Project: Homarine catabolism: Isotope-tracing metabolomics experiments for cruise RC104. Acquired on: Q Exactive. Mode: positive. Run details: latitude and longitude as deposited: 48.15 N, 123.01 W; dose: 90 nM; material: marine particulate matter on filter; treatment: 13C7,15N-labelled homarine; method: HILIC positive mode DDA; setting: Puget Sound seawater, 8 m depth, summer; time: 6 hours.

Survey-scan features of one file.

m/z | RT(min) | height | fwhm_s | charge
716.560 | 10.74 | 1.7e4 | 36 | -
170.951 | 10.74 | 8.5e3 | 5 | -
167.086 | 10.76 | 1.9e4 | 32 | -
363.553 | 10.79 | 2.1e4 | 22 | -
238.984 | 10.79 | 1.3e4 | 58 | -
606.560 | 10.79 | 9.7e3 | 11 | -
666.054 | 10.79 | 7.4e3 | 13 | -
221.957 | 10.81 | 4.9e4 | 65 | -
443.058 | 10.81 | 2.5e4 | 22 | -
345.002 | 10.81 | 9.7e3 | 36 | -
724.012 | 10.81 | 8.5e3 | 31 | -
186.185 | 10.81 | 8.2e3 | 13 | -
367.547 | 10.83 | 2.1e4 | 33 | -
452.044 | 10.83 | 1.4e4 | 43 | -
142.004 | 10.83 | 9.1e3 | 16 | -
223.096 | 10.83 | 8.9e3 | 38 | -
133.097 | 10.83 | 8.2e3 | 7 | -
289.139 | 10.85 | 4.8e4 | 17 | -
554.555 | 10.85 | 3.1e4 | 20 | -
184.967 | 10.85 | 2.6e4 | 61 | -
505.048 | 10.85 | 1.5e4 | 30 | -
130.980 | 10.85 | 1.2e4 | 20 | -
274.274 | 10.85 | 8.6e3 | 22 | -
169.028 | 10.88 | 4.8e4 | 47 | -
397.044 | 10.88 | 2.1e4 | 46 | -
73.035 | 10.88 | 1.1e4 | 41 | -
109.076 | 10.88 | 9.9e3 | 11 | -
91.543 | 10.88 | 8.8e3 | 13 | -
170.951 | 10.88 | 7.1e3 | 16 | -
359.508 | 10.90 | 2.3e4 | 29 | -
89.108 | 10.92 | 8.2e3 | 8 | -
160.073 | 10.94 | 1.5e4 | 15 | -
86.097 | 10.94 | 9.3e3 | 23 | -
126.037 | 10.94 | 8.8e3 | 43 | -
106.042 | 10.96 | 3.4e4 | 65 | -
174.988 | 10.96 | 2.8e4 | 59 | -
200.001 | 10.96 | 1.4e4 | 67 | -
186.965 | 10.96 | 1.3e4 | 49 | -
234.989 | 10.99 | 1.7e4 | 72 | -
220.961 | 10.99 | 1.3e4 | 55 | -
189.135 | 10.99 | 1.2e4 | 8 | -
182.117 | 10.99 | 1.0e4 | 15 | -
133.968 | 10.99 | 8.3e3 | 8 | -
236.987 | 11.01 | 2.1e4 | 65 | -
176.992 | 11.01 | 1.9e4 | 47 | -
187.978 | 11.01 | 8.2e3 | 15 | -
195.013 | 11.03 | 3.1e4 | 80 | -
124.006 | 11.03 | 2.0e4 | 47 | -
199.007 | 11.03 | 1.1e4 | 39 | -
204.123 | 11.05 | 2.1e4 | 20 | -
196.067 | 11.05 | 7.2e3 | 9 | -
244.202 | 11.08 | 3.4e4 | 12 | -
95.050 | 11.08 | 3.0e4 | 52 | -
175.108 | 11.08 | 1.9e4 | 18 | -
182.987 | 11.08 | 1.5e4 | 65 | -
128.071 | 11.08 | 1.1e4 | 22 | -
97.040 | 11.08 | 1.1e4 | 81 | -
103.071 | 11.08 | 8.9e3 | 8 | -
170.010 | 11.10 | 5.0e4 | 70 | -
217.107 | 11.10 | 1.9e4 | 67 | -
157.987 | 11.10 | 1.6e4 | 57 | -
122.085 | 11.10 | 1.3e4 | 31 | -
108.039 | 11.10 | 1.2e4 | 53 | -
213.981 | 11.10 | 1.0e4 | 45 | -
168.954 | 11.12 | 4.7e4 | 72 | -
147.076 | 11.12 | 3.7e4 | 31 | -
138.022 | 11.12 | 2.2e4 | 50 | -
98.985 | 11.12 | 1.7e4 | 21 | -
184.037 | 11.12 | 1.1e4 | 7 | -
279.159 | 11.12 | 8.8e3 | 26 | -
218.964 | 11.12 | 8.2e3 | 12 | -
343.295 | 11.12 | 8.1e3 | 11 | -
167.093 | 11.14 | 3.8e4 | 34 | -
223.954 | 11.14 | 1.4e4 | 67 | -
201.011 | 11.14 | 1.1e4 | 24 | -
174.994 | 11.17 | 5.1e4 | 57 | -
275.135 | 11.17 | 4.3e4 | 35 | -
185.981 | 11.17 | 4.2e4 | 65 | -
300.131 | 11.17 | 2.4e4 | 18 | 2
151.083 | 11.17 | 2.0e4 | 24 | -
104.074 | 11.19 | 3.2e4 | 34 | -
128.983 | 11.19 | 1.5e4 | 54 | -
133.063 | 11.19 | 1.1e4 | 32 | -
138.091 | 11.19 | 9.2e3 | 7 | -
131.082 | 11.19 | 7.6e3 | 7 | -
160.021 | 11.19 | 7.0e3 | 20 | -
347.145 | 11.21 | 5.5e4 | 31 | 1
184.984 | 11.21 | 1.6e4 | 56 | -
141.067 | 11.21 | 1.2e4 | 23 | -
202.003 | 11.21 | 1.2e4 | 29 | -
602.017 | 11.21 | 1.0e4 | 20 | -
95.546 | 11.24 | 2.6e4 | 103 | -
84.058 | 11.24 | 2.2e4 | 53 | -
217.118 | 11.24 | 1.9e4 | 16 | -
761.027 | 11.24 | 1.3e4 | 35 | -
220.118 | 11.24 | 1.2e4 | 23 | -
358.510 | 11.24 | 1.1e4 | 16 | -
145.053 | 11.24 | 8.2e3 | 9 | -
305.900 | 11.24 | 7.9e3 | 18 | -
170.958 | 11.26 | 4.4e4 | 48 | -
